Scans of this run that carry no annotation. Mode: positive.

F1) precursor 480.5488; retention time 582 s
205.046 12
221.113 13
229.268 22
230.246 22
243.292 11
254.285 11
257.305 11
270.230 11
286.305 12
339.288 14
464.524 16
465.515 11
477.986 14
480.545 100

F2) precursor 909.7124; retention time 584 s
133.091 18
137.127 16
283.017 29
286.985 25
288.201 16
305.979 20
369.169 15
577.522 17
578.525 21
756.560 24
783.571 17
840.530 17
907.693 20
909.715 100

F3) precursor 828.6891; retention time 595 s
86.095 6
184.072 100
185.074 13
264.266 10
618.631 4
630.624 7
648.628 7
766.565 7
810.695 8

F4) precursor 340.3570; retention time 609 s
88.074 23
119.072 11
130.072 11
175.063 17
176.059 11
189.079 11
192.073 11
201.128 11
215.098 13
242.125 10
294.125 10
311.102 11
322.198 12
340.359 100

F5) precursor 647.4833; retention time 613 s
86.104 6
137.067 6
151.076 6
212.155 6
212.213 6
264.269 33
282.276 9
292.301 6
335.219 12
391.244 15
412.363 6
542.958 7
645.608 10
647.486 100

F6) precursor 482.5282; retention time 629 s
176.072 11
200.123 11
226.243 13
230.247 13
245.028 10
254.286 27
260.163 14
282.318 12
283.319 16
296.156 13
464.520 12
465.511 12
480.549 100
482.528 72

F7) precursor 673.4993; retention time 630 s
141.101 6
143.082 5
216.011 8
247.240 5
257.260 5
271.169 6
320.235 6
337.983 6
362.151 5
394.258 5
545.373 12
671.473 16
671.613 8
673.500 100

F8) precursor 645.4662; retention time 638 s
173.078 12
191.954 13
242.276 11
264.268 18
265.850 12
305.152 12
333.207 22
334.207 13
391.235 12
399.955 12
453.653 12
507.357 17
573.376 13
645.466 100

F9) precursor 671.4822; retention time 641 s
139.110 9
228.146 9
265.163 9
333.200 13
337.756 9
385.380 9
389.232 13
467.362 10
470.138 9
502.490 10
534.364 10
585.534 10
617.524 14
671.485 100

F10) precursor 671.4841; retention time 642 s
167.105 9
176.059 9
218.000 9
227.124 8
251.159 8
261.975 10
264.272 9
283.283 9
299.298 23
334.204 9
389.383 9
463.324 9
502.389 9
671.486 100

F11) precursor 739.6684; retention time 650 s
142.026 6
164.005 17
173.157 6
184.073 9
188.937 6
258.145 11
260.164 100
261.169 17
599.502 6
600.511 6
603.533 7
617.506 6
675.541 7
737.625 6

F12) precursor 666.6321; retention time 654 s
53.075 15
56.073 14
149.130 14
151.115 14
252.268 16
260.170 15
264.265 100
265.270 18
282.274 31
284.290 18
290.921 17
311.289 16
327.331 20
356.281 15

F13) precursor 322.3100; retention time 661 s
88.871 11
97.050 12
110.061 11
123.117 9
136.073 11
184.982 10
236.208 8
238.115 9
239.107 11
264.149 11
266.101 9
280.114 13
296.202 9
322.310 100

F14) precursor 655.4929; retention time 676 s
133.090 7
177.114 3
216.922 4
260.163 5
261.185 5
264.867 4
265.330 3
270.190 4
317.211 6
339.306 4
375.241 4
612.535 4
618.507 4
655.492 100

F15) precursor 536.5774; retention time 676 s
178.086 7
245.120 7
264.269 8
270.312 7
281.298 16
282.144 7
282.168 9
282.279 33
283.282 9
284.303 10
492.558 9
493.157 8
534.561 14
536.578 100

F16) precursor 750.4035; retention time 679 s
87.974 14
120.966 15
151.149 21
184.075 44
274.203 14
361.269 17
441.230 14
494.568 16
606.556 18
709.377 100
709.515 17
710.383 42
711.382 50
747.491 16

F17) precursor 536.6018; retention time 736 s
86.999 17
162.055 27
168.038 21
198.065 15
230.859 16
254.285 30
281.283 30
281.857 16
282.275 47
283.279 17
386.041 17
493.553 20
534.485 15
536.601 100

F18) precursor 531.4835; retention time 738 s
90.988 14
120.006 12
132.983 11
147.013 11
158.968 14
160.040 14
161.050 12
238.255 13
239.087 11
241.139 12
300.165 12
312.045 12
529.552 18
531.485 100

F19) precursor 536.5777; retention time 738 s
89.056 70
147.013 67
148.933 63
176.075 56
216.853 65
264.264 64
282.273 100
283.284 59
285.305 70
350.392 54
399.203 62
439.259 54
492.549 60
534.420 59

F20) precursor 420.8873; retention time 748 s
90.973 99
123.055 82
156.139 96
158.965 97
176.059 99
184.971 77
195.118 81
209.122 100
216.924 77
226.944 85
292.967 73
295.162 74
335.172 99
341.237 79

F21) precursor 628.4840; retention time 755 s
149.013 13
211.092 13
218.916 15
257.001 12
257.247 13
268.999 15
279.723 14
313.269 24
425.186 12
481.306 16
560.500 100
561.329 13
561.501 67
563.507 14

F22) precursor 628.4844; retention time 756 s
121.104 14
158.970 13
264.262 12
282.249 11
298.968 13
339.193 11
354.808 10
359.033 11
363.003 11
520.583 13
560.496 100
561.503 38
562.504 10
625.561 11

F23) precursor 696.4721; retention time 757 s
95.977 13
139.157 11
184.884 11
236.986 11
240.025 11
311.305 18
355.153 11
490.218 11
560.501 100
561.504 27
562.502 14
591.534 11
668.461 11
694.625 39

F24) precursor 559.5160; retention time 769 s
104.006 19
147.014 20
158.981 24
173.055 18
178.067 21
180.038 18
186.990 20
228.998 19
265.028 26
289.991 20
331.195 21
362.913 20
395.025 23
559.517 100

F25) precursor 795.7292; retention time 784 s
130.097 10
132.098 10
146.982 8
184.073 20
195.002 10
258.148 10
260.162 100
261.164 21
286.175 16
288.194 33
289.197 22
552.336 8
663.445 20
792.522 8

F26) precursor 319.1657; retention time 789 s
134.952 13
175.058 27
201.111 18
212.102 25
213.113 28
228.081 13
237.114 35
238.108 24
249.110 19
260.165 18
261.107 13
264.106 14
278.142 14
319.165 100

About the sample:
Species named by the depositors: Homo sapiens
MS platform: maXis
Preparation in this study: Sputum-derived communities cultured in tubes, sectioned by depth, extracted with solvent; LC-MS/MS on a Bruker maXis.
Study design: Cultured microbial communities from cystic fibrosis sputum were grown in tubes and sectioned along an oxygen gradient. Tubes were treated with antibiotics (tobramycin) or left untreated, and sections were profiled by LC-MS.
Material: sputum culture section
Project: 3D WinCF Tubes
